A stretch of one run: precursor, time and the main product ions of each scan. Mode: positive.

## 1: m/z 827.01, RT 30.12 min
ions <- data.frame(mzs = c(421.2469, 489.2226, 519.4836, 759.2893, 776.5865, 781.5439, 783.2405, 799.5201, 808.3307, 809.5565),
  intensities = c(757, 515, 871, 692, 488, 597, 999, 520, 571, 483))

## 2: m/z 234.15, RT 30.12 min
ions <- data.frame(mzs = c(174.0268, 178.1720, 190.2222, 191.0692, 192.0546, 206.0380, 216.1095, 217.1615, 219.2060, 234.1500),
  intensities = c(35, 24, 40, 24, 52, 45, 169, 51, 26, 999))

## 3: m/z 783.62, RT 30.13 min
ions <- data.frame(mzs = c(393.3051, 408.1112, 437.0046, 475.0651, 490.9998, 698.2383, 715.0644, 719.8464, 736.8987, 765.4498),
  intensities = c(288, 522, 340, 512, 315, 285, 610, 263, 574, 999))

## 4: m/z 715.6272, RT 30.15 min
ions <- data.frame(mzs = c(302.3221, 362.9561, 411.2095, 437.3927, 565.2018, 651.5342, 657.3625, 659.3554, 672.9368, 698.2410),
  intensities = c(570, 417, 391, 333, 367, 371, 999, 422, 524, 353))

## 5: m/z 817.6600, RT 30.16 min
ions <- data.frame(mzs = c(406.2525, 432.2036, 434.0503, 468.1615, 569.4094, 579.4434, 743.9777, 759.6515, 775.2576, 799.6071),
  intensities = c(309, 382, 422, 362, 340, 526, 306, 999, 406, 571))

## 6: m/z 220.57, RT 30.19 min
ions <- data.frame(mzs = c(162.0920, 162.9735, 164.0572, 178.0475, 178.9672, 192.0000, 202.0572, 203.0918, 204.1191, 205.1476),
  intensities = c(224, 220, 212, 274, 265, 307, 578, 999, 568, 181))

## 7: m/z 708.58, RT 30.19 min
ions <- data.frame(mzs = c(386.4463, 415.4313, 427.3080, 531.2332, 572.0137, 607.3524, 663.1953, 663.8158, 664.4401, 699.3534),
  intensities = c(110, 90, 96, 122, 81, 95, 999, 197, 217, 152))

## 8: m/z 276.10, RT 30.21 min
ions <- data.frame(mzs = c(202.2134, 205.0649, 206.1437, 216.1675, 230.1600, 231.9891, 233.9657, 248.1302, 258.0427, 259.0796),
  intensities = c(161, 133, 178, 210, 288, 188, 137, 270, 999, 299))

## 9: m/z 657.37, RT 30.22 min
ions <- data.frame(mzs = c(419.2219, 483.4296, 487.5589, 495.2831, 508.3016, 613.0759, 629.2102, 639.4020, 640.5416, 657.3627),
  intensities = c(55, 44, 51, 44, 48, 70, 69, 89, 130, 999))

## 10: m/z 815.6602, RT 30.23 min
ions <- data.frame(mzs = c(384.4072, 435.2956, 455.0546, 646.8837, 702.5563, 756.8979, 757.4371, 772.7476, 797.3984, 799.2856),
  intensities = c(91, 104, 101, 116, 112, 199, 999, 94, 196, 218))

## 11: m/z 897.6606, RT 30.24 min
ions <- data.frame(mzs = c(322.2334, 326.2621, 412.0650, 490.1429, 540.3768, 550.0262, 557.8931, 648.1564, 732.5105, 881.1376),
  intensities = c(629, 601, 553, 416, 560, 704, 426, 378, 515, 999))

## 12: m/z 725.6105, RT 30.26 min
ions <- data.frame(mzs = c(431.0508, 431.8330, 445.2300, 540.3498, 565.0748, 632.3878, 679.6417, 682.9460, 697.4151, 707.9805),
  intensities = c(999, 88, 106, 102, 221, 96, 87, 130, 170, 138))

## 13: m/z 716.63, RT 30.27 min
ions <- data.frame(mzs = c(351.3625, 363.2874, 432.3419, 476.4036, 655.1383, 656.6129, 673.3429, 680.3744, 698.3330, 699.4142),
  intensities = c(202, 135, 188, 197, 235, 137, 147, 217, 999, 368))

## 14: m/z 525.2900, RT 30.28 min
ions <- data.frame(mzs = c(308.2185, 378.9511, 457.2260, 480.1592, 481.3666, 482.2393, 495.4375, 498.3445, 507.1759, 508.3257),
  intensities = c(178, 169, 185, 236, 568, 309, 158, 196, 999, 360))

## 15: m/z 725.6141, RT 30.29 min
ions <- data.frame(mzs = c(372.6678, 386.3535, 407.1725, 431.1335, 431.9671, 647.3602, 665.2256, 667.0286, 682.2892, 708.1202),
  intensities = c(199, 294, 213, 610, 999, 310, 260, 234, 459, 662))

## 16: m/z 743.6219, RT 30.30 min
ions <- data.frame(mzs = c(268.1129, 423.4149, 425.7236, 453.2917, 557.1888, 566.2956, 571.3643, 610.9377, 707.0323, 725.2780),
  intensities = c(232, 197, 240, 258, 401, 225, 229, 264, 272, 999))

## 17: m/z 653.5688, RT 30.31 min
ions <- data.frame(mzs = c(242.0349, 285.0546, 521.2404, 561.1218, 566.1100, 609.5261, 625.2366, 635.1769, 635.6940, 636.4178),
  intensities = c(523, 362, 330, 319, 385, 999, 472, 446, 368, 514))

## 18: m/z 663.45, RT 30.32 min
ions <- data.frame(mzs = c(232.2601, 463.2242, 495.1802, 543.6495, 551.2910, 606.6890, 607.2612, 619.4102, 627.4741, 636.4912),
  intensities = c(38, 42, 56, 96, 300, 118, 999, 45, 84, 42))

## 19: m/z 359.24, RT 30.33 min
ions <- data.frame(mzs = c(260.1976, 299.0890, 300.2678, 314.2254, 315.1670, 316.0939, 317.0482, 330.2372, 341.1779, 342.3252),
  intensities = c(176, 332, 283, 248, 258, 188, 195, 240, 999, 477))

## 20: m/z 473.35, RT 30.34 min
ions <- data.frame(mzs = c(411.1415, 413.2293, 427.1891, 429.2798, 430.1192, 431.2341, 445.1939, 446.2953, 455.2004, 456.2379),
  intensities = c(107, 999, 123, 120, 127, 902, 88, 97, 599, 267))

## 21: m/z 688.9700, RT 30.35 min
ions <- data.frame(mzs = c(320.3980, 381.2838, 390.0598, 391.0576, 527.2248, 629.8922, 644.3120, 670.2832, 671.2184, 671.9180),
  intensities = c(286, 310, 339, 311, 305, 283, 345, 359, 999, 327))

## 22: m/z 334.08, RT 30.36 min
ions <- data.frame(mzs = c(272.1075, 274.2081, 276.0236, 287.9974, 289.0444, 290.0679, 292.0836, 315.1847, 316.1313, 317.1901),
  intensities = c(173, 262, 164, 475, 260, 267, 165, 469, 999, 159))

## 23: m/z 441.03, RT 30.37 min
ions <- data.frame(mzs = c(342.3149, 369.2341, 382.1605, 395.2190, 396.0612, 397.1588, 412.2185, 413.0585, 422.2188, 423.1458),
  intensities = c(187, 268, 215, 256, 331, 254, 223, 269, 968, 999))

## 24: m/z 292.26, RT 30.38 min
ions <- data.frame(mzs = c(219.1254, 231.2374, 233.1300, 246.1814, 247.0564, 248.1059, 249.1118, 264.2201, 274.1425, 275.1549),
  intensities = c(999, 72, 58, 108, 80, 90, 117, 92, 510, 221))

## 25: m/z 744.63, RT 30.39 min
ions <- data.frame(mzs = c(273.0838, 433.2083, 608.1370, 616.9928, 662.5504, 697.4957, 701.5399, 725.9605, 726.5984, 727.3118),
  intensities = c(236, 391, 443, 201, 198, 387, 315, 621, 999, 352))

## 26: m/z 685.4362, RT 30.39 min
ions <- data.frame(mzs = c(315.2971, 455.4952, 555.4556, 562.5649, 639.6172, 640.6061, 641.6685, 658.9037, 668.3476, 669.3193),
  intensities = c(422, 561, 432, 452, 772, 999, 626, 679, 927, 498))

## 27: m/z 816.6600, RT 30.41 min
ions <- data.frame(mzs = c(407.7445, 447.9900, 505.3064, 680.0551, 726.3146, 736.8082, 758.1732, 758.7776, 788.2645, 798.2460),
  intensities = c(158, 135, 158, 139, 138, 144, 999, 633, 138, 348))

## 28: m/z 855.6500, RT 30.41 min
ions <- data.frame(mzs = c(549.4651, 562.1957, 569.3029, 620.2649, 667.3090, 690.9342, 697.4743, 775.2566, 783.6540, 787.7972),
  intensities = c(533, 378, 570, 442, 378, 999, 758, 436, 643, 503))

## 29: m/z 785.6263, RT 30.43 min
ions <- data.frame(mzs = c(386.0985, 443.0247, 449.3951, 481.3015, 487.3150, 682.9610, 683.6165, 727.4410, 743.3030, 767.5150),
  intensities = c(181, 265, 303, 191, 316, 999, 343, 519, 330, 465))

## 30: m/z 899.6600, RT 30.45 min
ions <- data.frame(mzs = c(333.1678, 420.9007, 469.1724, 494.1976, 499.3740, 766.4243, 809.7346, 871.4648, 881.1978, 899.6558),
  intensities = c(68, 117, 97, 157, 118, 72, 70, 98, 146, 999))

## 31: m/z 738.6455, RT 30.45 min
ions <- data.frame(mzs = c(312.9275, 337.1519, 371.3120, 521.2904, 563.4647, 697.2221, 704.5888, 706.4484, 720.5684, 721.4484),
  intensities = c(706, 723, 961, 754, 870, 627, 763, 712, 999, 891))

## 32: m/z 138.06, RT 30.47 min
ions <- data.frame(mzs = c(56.0410, 83.9530, 89.1086, 96.0033, 96.9847, 110.0867, 119.8637, 121.0544, 122.0315, 123.0421),
  intensities = c(75, 80, 67, 253, 999, 383, 162, 468, 124, 308))

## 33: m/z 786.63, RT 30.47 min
ions <- data.frame(mzs = c(409.2643, 414.3057, 502.9937, 650.5768, 663.2067, 684.1744, 718.0191, 744.4117, 754.2546, 768.5974),
  intensities = c(267, 155, 147, 284, 999, 318, 175, 317, 150, 534))

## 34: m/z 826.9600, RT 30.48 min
ions <- data.frame(mzs = c(252.9611, 318.8774, 445.2252, 456.2018, 482.0047, 487.4250, 495.0148, 507.1608, 651.0139, 782.0696),
  intensities = c(758, 637, 659, 999, 821, 719, 733, 793, 783, 921))

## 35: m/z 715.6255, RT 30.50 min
ions <- data.frame(mzs = c(239.9191, 263.1327, 384.1137, 415.1003, 430.3101, 465.4327, 512.3185, 527.2437, 697.1452, 698.4562),
  intensities = c(704, 479, 978, 401, 477, 551, 558, 877, 887, 999))

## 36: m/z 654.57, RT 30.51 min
ions <- data.frame(mzs = c(299.0803, 575.2051, 580.4964, 592.1522, 596.3102, 611.4531, 618.3298, 624.0865, 636.3361, 637.2155),
  intensities = c(202, 228, 211, 228, 321, 225, 333, 207, 671, 999))

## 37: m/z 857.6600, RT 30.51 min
ions <- data.frame(mzs = c(290.0152, 375.0176, 471.1045, 545.3489, 595.1817, 725.2474, 757.7144, 813.4034, 815.5130, 839.7910),
  intensities = c(353, 325, 607, 714, 318, 491, 494, 420, 999, 524))

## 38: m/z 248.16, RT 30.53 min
ions <- data.frame(mzs = c(164.0514, 178.1068, 189.0784, 202.1945, 205.0933, 206.1169, 220.0860, 230.0911, 231.1473, 233.0324),
  intensities = c(167, 133, 134, 190, 214, 249, 236, 999, 434, 140))

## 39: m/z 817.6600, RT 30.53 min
ions <- data.frame(mzs = c(405.1942, 425.2395, 493.0376, 537.3718, 759.1500, 759.6580, 774.2857, 775.0488, 785.7311, 801.4030),
  intensities = c(440, 414, 371, 480, 818, 999, 360, 660, 337, 394))

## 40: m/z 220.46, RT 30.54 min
ions <- data.frame(mzs = c(161.1032, 174.9998, 176.0872, 177.0866, 178.0306, 179.1057, 191.9538, 202.0868, 203.1193, 204.1221),
  intensities = c(254, 265, 261, 321, 426, 377, 383, 889, 999, 481))

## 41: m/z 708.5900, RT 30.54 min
ions <- data.frame(mzs = c(445.2057, 487.3668, 515.8276, 538.5310, 607.2850, 663.2921, 664.3740, 665.5726, 667.1868, 690.4323),
  intensities = c(67, 72, 71, 80, 105, 999, 70, 129, 93, 176))

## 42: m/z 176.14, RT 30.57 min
ions <- data.frame(mzs = c(94.0664, 120.1259, 133.0133, 133.9938, 134.9772, 145.9027, 148.0122, 158.1810, 159.1451, 160.9825),
  intensities = c(107, 168, 260, 785, 999, 327, 281, 251, 228, 438))

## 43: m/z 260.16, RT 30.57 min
ions <- data.frame(mzs = c(204.1071, 215.1556, 215.9879, 217.1913, 218.0238, 231.1355, 232.0843, 242.1167, 243.1234, 245.0982),
  intensities = c(218, 298, 250, 239, 383, 249, 325, 999, 377, 237))

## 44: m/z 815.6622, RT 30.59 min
ions <- data.frame(mzs = c(555.1458, 559.2707, 718.4182, 725.3304, 757.5182, 768.7494, 771.1015, 773.5083, 775.0651, 797.5022),
  intensities = c(103, 137, 101, 475, 999, 98, 108, 207, 133, 109))

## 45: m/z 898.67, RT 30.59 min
ions <- data.frame(mzs = c(414.1994, 507.1404, 609.2379, 622.4514, 766.5365, 768.0930, 838.8711, 851.9665, 879.9293, 898.6683),
  intensities = c(50, 49, 96, 194, 56, 69, 82, 51, 62, 999))

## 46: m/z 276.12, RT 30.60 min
ions <- data.frame(mzs = c(188.2176, 206.2011, 216.1270, 230.0935, 232.1882, 234.2062, 247.1319, 248.1461, 258.1237, 259.1018),
  intensities = c(176, 166, 255, 237, 158, 193, 189, 222, 999, 335))

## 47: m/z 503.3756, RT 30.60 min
ions <- data.frame(mzs = c(192.8438, 248.9809, 343.2674, 443.2197, 445.0145, 459.0280, 460.3313, 485.1886, 486.1010, 487.2278),
  intensities = c(220, 162, 184, 247, 166, 329, 252, 604, 555, 999))

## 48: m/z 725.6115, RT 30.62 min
ions <- data.frame(mzs = c(423.1432, 431.1076, 447.2097, 669.5236, 670.9969, 679.1622, 683.1550, 687.5910, 690.0993, 707.3688),
  intensities = c(75, 999, 77, 104, 74, 119, 72, 82, 108, 298))

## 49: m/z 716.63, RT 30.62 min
ions <- data.frame(mzs = c(437.3008, 527.2409, 548.1364, 571.2509, 577.3575, 588.1665, 596.4096, 648.3274, 698.1945, 698.9478),
  intensities = c(485, 420, 309, 418, 622, 317, 510, 548, 999, 950))

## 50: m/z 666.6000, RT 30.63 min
ions <- data.frame(mzs = c(314.1399, 376.1385, 480.2561, 488.4974, 581.4471, 602.2745, 620.3591, 648.2051, 649.2211, 666.5941),
  intensities = c(239, 288, 289, 259, 282, 411, 232, 999, 881, 828))

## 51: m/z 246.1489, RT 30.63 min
ions <- data.frame(mzs = c(186.1460, 188.1286, 200.1488, 202.2253, 204.0504, 214.9864, 217.9890, 228.0896, 229.1784, 231.2365),
  intensities = c(273, 236, 199, 339, 309, 310, 249, 999, 499, 310))

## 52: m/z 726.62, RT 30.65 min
ions <- data.frame(mzs = c(324.1523, 431.1848, 432.0219, 446.2653, 448.9992, 536.1608, 545.8973, 682.1722, 707.9930, 709.0757),
  intensities = c(233, 592, 999, 566, 229, 220, 255, 310, 287, 408))

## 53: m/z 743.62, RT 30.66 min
ions <- data.frame(mzs = c(323.3940, 367.3873, 406.1092, 431.0718, 504.3522, 581.3954, 683.3232, 695.5300, 725.4524, 726.1982),
  intensities = c(190, 222, 180, 180, 271, 232, 255, 192, 999, 390))

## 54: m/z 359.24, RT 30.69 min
ions <- data.frame(mzs = c(245.1155, 314.2380, 315.2345, 316.2502, 317.3216, 318.2039, 330.1020, 331.2288, 341.2319, 342.1366),
  intensities = c(191, 381, 316, 301, 222, 173, 166, 256, 761, 999))

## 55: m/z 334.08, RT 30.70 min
ions <- data.frame(mzs = c(274.0014, 288.1419, 289.1004, 290.2621, 298.1730, 305.3010, 306.1823, 315.0917, 316.1707, 317.2170),
  intensities = c(189, 305, 256, 260, 128, 213, 271, 537, 999, 247))

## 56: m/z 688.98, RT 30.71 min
ions <- data.frame(mzs = c(378.3870, 385.2016, 465.3238, 517.5255, 609.0969, 611.0474, 639.9138, 643.0782, 652.0699, 671.3357),
  intensities = c(437, 332, 389, 472, 368, 493, 357, 386, 557, 999))

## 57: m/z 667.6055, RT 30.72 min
ions <- data.frame(mzs = c(240.0580, 347.0549, 463.2000, 521.2217, 582.3757, 621.0014, 623.1992, 648.6993, 649.3383, 650.5067),
  intensities = c(306, 332, 362, 319, 331, 586, 451, 314, 999, 398))

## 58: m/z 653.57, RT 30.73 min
ions <- data.frame(mzs = c(233.1875, 516.4478, 532.3830, 537.3841, 579.5165, 607.1503, 610.4613, 625.4809, 635.4227, 636.4687),
  intensities = c(585, 876, 646, 762, 565, 560, 596, 749, 999, 629))

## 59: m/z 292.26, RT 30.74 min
ions <- data.frame(mzs = c(219.1288, 232.2217, 233.0067, 234.1864, 246.2182, 248.0388, 250.1354, 264.0573, 274.0966, 275.1539),
  intensities = c(999, 105, 92, 72, 105, 117, 88, 108, 559, 301))

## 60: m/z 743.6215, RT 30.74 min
ions <- data.frame(mzs = c(360.9795, 386.2376, 515.5040, 619.1154, 636.4750, 637.5155, 657.4582, 701.3688, 717.0758, 726.2856),
  intensities = c(331, 347, 322, 472, 309, 333, 435, 638, 372, 999))

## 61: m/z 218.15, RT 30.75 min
ions <- data.frame(mzs = c(136.0141, 158.9840, 162.1715, 175.1900, 176.0830, 176.9963, 190.0330, 200.0371, 201.1025, 202.9763),
  intensities = c(123, 124, 155, 139, 415, 204, 369, 999, 279, 197))

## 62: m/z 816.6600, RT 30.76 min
ions <- data.frame(mzs = c(386.1626, 518.1194, 544.8481, 726.3463, 758.5093, 772.2928, 774.3799, 775.9357, 798.5903, 799.3289),
  intensities = c(197, 330, 290, 382, 999, 170, 359, 332, 220, 182))

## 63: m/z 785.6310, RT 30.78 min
ions <- data.frame(mzs = c(401.1237, 489.1374, 505.2278, 515.1506, 683.4318, 690.3635, 725.3522, 727.6771, 743.4633, 767.4598),
  intensities = c(391, 669, 484, 573, 990, 378, 914, 434, 999, 682))

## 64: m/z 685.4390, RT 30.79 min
ions <- data.frame(mzs = c(409.2230, 595.2545, 614.7238, 617.0148, 626.3109, 641.3563, 666.6013, 667.1614, 667.9340, 685.4486),
  intensities = c(175, 238, 186, 239, 220, 999, 279, 234, 402, 516))

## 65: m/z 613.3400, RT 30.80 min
ions <- data.frame(mzs = c(481.4278, 526.3109, 545.2014, 553.5435, 569.3060, 578.5205, 584.4867, 586.3184, 595.2988, 596.2242),
  intensities = c(193, 320, 255, 193, 999, 210, 240, 299, 994, 302))

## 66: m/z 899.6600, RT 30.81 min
ions <- data.frame(mzs = c(316.2439, 421.4799, 496.3390, 497.2849, 619.2629, 627.1664, 697.7073, 786.5726, 852.9995, 880.8824),
  intensities = c(384, 394, 450, 524, 824, 928, 999, 986, 660, 571))

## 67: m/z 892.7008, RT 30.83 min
ions <- data.frame(mzs = c(369.1340, 445.2472, 454.3523, 504.0969, 509.3697, 522.4315, 609.4694, 629.2535, 864.4680, 892.6920),
  intensities = c(276, 178, 186, 207, 314, 171, 271, 200, 188, 999))

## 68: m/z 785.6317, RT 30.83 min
ions <- data.frame(mzs = c(400.1989, 484.3866, 490.3441, 511.4770, 663.1887, 740.0586, 744.6573, 751.6147, 768.1907, 768.9377),
  intensities = c(225, 443, 246, 303, 999, 240, 784, 234, 358, 236))

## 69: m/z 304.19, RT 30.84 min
ions <- data.frame(mzs = c(218.2629, 245.1046, 246.0628, 258.2241, 260.2074, 261.0718, 262.1264, 275.2873, 286.1959, 287.0913),
  intensities = c(120, 158, 222, 189, 128, 189, 167, 132, 999, 425))

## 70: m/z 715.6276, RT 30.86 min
ions <- data.frame(mzs = c(392.9597, 402.7497, 539.0032, 595.4240, 655.2114, 670.0488, 671.3826, 687.2783, 697.2993, 699.8433),
  intensities = c(662, 362, 354, 814, 459, 416, 753, 441, 999, 352))

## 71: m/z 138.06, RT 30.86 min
ions <- data.frame(mzs = c(55.8963, 68.9755, 95.9477, 96.9188, 109.0795, 110.0519, 111.1454, 119.8552, 120.9675, 122.9058),
  intensities = c(336, 264, 999, 595, 150, 955, 213, 265, 265, 346))

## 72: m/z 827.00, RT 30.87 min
ions <- data.frame(mzs = c(342.3177, 457.0629, 480.2029, 545.1362, 620.0450, 637.4304, 732.5983, 753.3936, 799.1667, 809.0359),
  intensities = c(797, 605, 876, 624, 808, 921, 916, 999, 902, 877))

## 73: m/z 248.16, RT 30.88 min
ions <- data.frame(mzs = c(188.0464, 189.1886, 202.1080, 205.0704, 206.1691, 206.9282, 218.0023, 220.2216, 230.1523, 231.0385),
  intensities = c(145, 189, 224, 171, 446, 184, 212, 224, 999, 464))

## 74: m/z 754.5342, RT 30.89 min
ions <- data.frame(mzs = c(342.1918, 431.9911, 478.5835, 571.5290, 578.6321, 690.5052, 695.3313, 695.9301, 736.2793, 736.8508),
  intensities = c(173, 323, 186, 231, 140, 191, 999, 222, 247, 178))

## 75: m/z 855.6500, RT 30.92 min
ions <- data.frame(mzs = c(425.2458, 446.8586, 461.0226, 476.0780, 737.7333, 745.5118, 775.2615, 776.3114, 787.3609, 837.4926),
  intensities = c(539, 999, 447, 463, 383, 441, 508, 441, 627, 792))

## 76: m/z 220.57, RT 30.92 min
ions <- data.frame(mzs = c(161.0277, 176.1825, 177.1295, 178.1786, 179.2062, 192.1287, 193.1725, 202.0197, 203.0533, 204.0127),
  intensities = c(235, 234, 484, 602, 276, 248, 243, 699, 999, 450))

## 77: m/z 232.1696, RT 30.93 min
ions <- data.frame(mzs = c(174.1629, 188.0920, 189.0714, 190.0197, 190.9561, 192.1711, 203.2550, 205.0795, 215.1365, 216.1217),
  intensities = c(282, 160, 325, 219, 336, 165, 144, 538, 999, 283))

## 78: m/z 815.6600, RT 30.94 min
ions <- data.frame(mzs = c(359.3995, 467.3482, 481.4875, 516.6537, 653.0337, 725.2771, 757.4236, 773.4660, 775.3897, 797.6512),
  intensities = c(217, 184, 300, 206, 205, 224, 999, 212, 336, 482))

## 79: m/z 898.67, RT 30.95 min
ions <- data.frame(mzs = c(475.0042, 558.0207, 623.6960, 713.3392, 724.3379, 728.8616, 784.6670, 879.0916, 879.6486, 880.6617),
  intensities = c(475, 373, 223, 218, 378, 223, 227, 440, 615, 999))

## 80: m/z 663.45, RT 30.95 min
ions <- data.frame(mzs = c(345.2573, 366.3313, 394.0480, 526.4495, 551.0481, 606.5298, 607.2210, 635.4854, 645.4420, 646.3770),
  intensities = c(47, 47, 43, 52, 411, 86, 999, 67, 83, 45))

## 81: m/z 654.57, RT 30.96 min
ions <- data.frame(mzs = c(243.9993, 383.1808, 529.9549, 590.3615, 608.0347, 610.5838, 611.3778, 612.2834, 636.1561, 636.9352),
  intensities = c(489, 432, 443, 432, 481, 425, 756, 451, 999, 698))

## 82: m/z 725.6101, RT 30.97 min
ions <- data.frame(mzs = c(405.1869, 431.1245, 445.3677, 491.1744, 551.3297, 679.0784, 681.5756, 697.2953, 707.2559, 707.9926),
  intensities = c(197, 999, 290, 228, 200, 239, 249, 288, 344, 262))

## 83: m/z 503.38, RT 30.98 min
ions <- data.frame(mzs = c(192.8860, 206.8808, 358.2537, 390.3358, 459.2024, 467.4884, 476.4976, 485.1628, 486.1775, 487.1703),
  intensities = c(298, 149, 134, 142, 241, 132, 139, 427, 272, 999))

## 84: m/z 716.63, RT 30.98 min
ions <- data.frame(mzs = c(308.9226, 339.0552, 370.3221, 535.3079, 632.5837, 637.8374, 672.2632, 672.9576, 698.3642, 699.1136),
  intensities = c(456, 496, 999, 461, 700, 501, 380, 920, 679, 503))

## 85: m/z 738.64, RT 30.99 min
ions <- data.frame(mzs = c(345.2450, 350.3516, 360.1356, 391.1175, 447.1281, 569.3908, 611.4993, 681.2469, 692.7018, 720.2410),
  intensities = c(489, 583, 521, 475, 712, 658, 582, 497, 999, 966))

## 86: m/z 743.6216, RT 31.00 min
ions <- data.frame(mzs = c(429.0757, 489.3558, 559.0779, 582.1041, 613.3461, 683.4341, 715.1004, 725.5286, 726.3850, 727.4954),
  intensities = c(193, 221, 184, 227, 167, 197, 190, 999, 404, 198))

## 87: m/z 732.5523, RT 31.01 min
ions <- data.frame(mzs = c(397.2556, 399.9190, 463.1842, 471.5167, 597.0535, 622.4709, 686.0298, 688.2999, 696.9355, 714.1395),
  intensities = c(380, 630, 365, 780, 361, 564, 555, 599, 503, 999))

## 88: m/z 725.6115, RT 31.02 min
ions <- data.frame(mzs = c(387.0675, 430.9765, 432.0291, 481.4199, 591.2645, 609.3518, 680.2239, 684.0635, 699.3996, 708.5284),
  intensities = c(107, 361, 999, 283, 133, 114, 119, 107, 110, 324))

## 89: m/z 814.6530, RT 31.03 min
ions <- data.frame(mzs = c(334.9964, 398.3300, 469.1502, 486.9006, 518.6175, 614.5358, 676.5363, 682.7556, 698.5201, 796.6340),
  intensities = c(186, 328, 173, 217, 167, 165, 160, 300, 218, 999))

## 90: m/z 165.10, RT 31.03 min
ions <- data.frame(mzs = c(59.0722, 82.9250, 121.8522, 123.0196, 123.8988, 137.0074, 147.0668, 148.0051),
  intensities = c(47, 292, 69, 341, 999, 182, 279, 697))

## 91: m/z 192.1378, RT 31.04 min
ions <- data.frame(mzs = c(107.0753, 122.1052, 148.8926, 149.9969, 151.0639, 164.0916, 165.1688, 174.1413, 175.0784, 177.1348),
  intensities = c(172, 134, 196, 689, 633, 828, 182, 999, 307, 338))

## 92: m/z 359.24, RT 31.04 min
ions <- data.frame(mzs = c(245.1577, 301.1409, 302.0764, 314.2505, 315.1537, 316.1926, 332.1282, 340.0910, 341.1435, 342.1571),
  intensities = c(126, 152, 134, 273, 377, 206, 341, 199, 999, 705))

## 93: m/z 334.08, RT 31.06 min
ions <- data.frame(mzs = c(272.0397, 275.0258, 288.1165, 289.1433, 290.0880, 304.0863, 306.2431, 315.2513, 316.1659, 317.0794),
  intensities = c(155, 172, 503, 216, 267, 201, 268, 605, 999, 210))

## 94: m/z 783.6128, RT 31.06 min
ions <- data.frame(mzs = c(377.2472, 421.3056, 462.8796, 476.6606, 663.4413, 715.2064, 737.3600, 747.5717, 765.1137, 768.5032),
  intensities = c(245, 202, 205, 279, 353, 251, 288, 305, 999, 223))

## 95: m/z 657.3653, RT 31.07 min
ions <- data.frame(mzs = c(440.2918, 537.1969, 555.5035, 571.8606, 589.3841, 597.1585, 613.3666, 629.1495, 639.4889, 640.2551),
  intensities = c(339, 305, 208, 279, 342, 307, 426, 353, 999, 547))

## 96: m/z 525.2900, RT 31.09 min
ions <- data.frame(mzs = c(402.1815, 465.2495, 479.2494, 481.2581, 483.3093, 497.2356, 498.1952, 507.2247, 508.1796, 516.1703),
  intensities = c(141, 199, 157, 526, 145, 169, 189, 999, 314, 219))

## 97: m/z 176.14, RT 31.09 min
ions <- data.frame(mzs = c(108.0319, 119.9449, 131.1015, 134.0459, 135.0753, 146.9313, 148.0129, 157.9602, 159.0509, 161.0743),
  intensities = c(643, 339, 269, 621, 999, 256, 441, 490, 898, 901))

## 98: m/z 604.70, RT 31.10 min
ions <- data.frame(mzs = c(279.7120, 401.2557, 493.2655, 560.2980, 561.2236, 562.3347, 572.4780, 577.2174, 586.2974, 587.1752),
  intensities = c(176, 201, 185, 474, 471, 191, 207, 294, 999, 432))

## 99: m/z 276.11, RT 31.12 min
ions <- data.frame(mzs = c(204.0457, 217.1237, 218.1618, 230.0368, 231.2428, 232.0939, 246.0480, 248.1459, 258.1283, 259.0296),
  intensities = c(214, 192, 273, 309, 268, 314, 198, 369, 999, 216))

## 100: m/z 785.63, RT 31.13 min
ions <- data.frame(mzs = c(453.2453, 469.4004, 474.1862, 683.4350, 716.9516, 740.4329, 741.4279, 743.2390, 767.1557, 785.6256),
  intensities = c(459, 404, 415, 999, 847, 416, 797, 439, 860, 924))

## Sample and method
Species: Ircinia campana
Acquired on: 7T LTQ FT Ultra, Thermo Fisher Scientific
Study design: Dissolved organic matter in reef seawater was profiled to test how sponge metabolism changes its composition. Seawater entering (inhalant) and exiting (exhalent) two Caribbean sponge species was compared with off reef seawater.
Treatment: inhalant reef water
Method: reverse phase LC, positive ESI, FT-ICR
Material: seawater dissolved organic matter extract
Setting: near-shore hard bottom reef
Title: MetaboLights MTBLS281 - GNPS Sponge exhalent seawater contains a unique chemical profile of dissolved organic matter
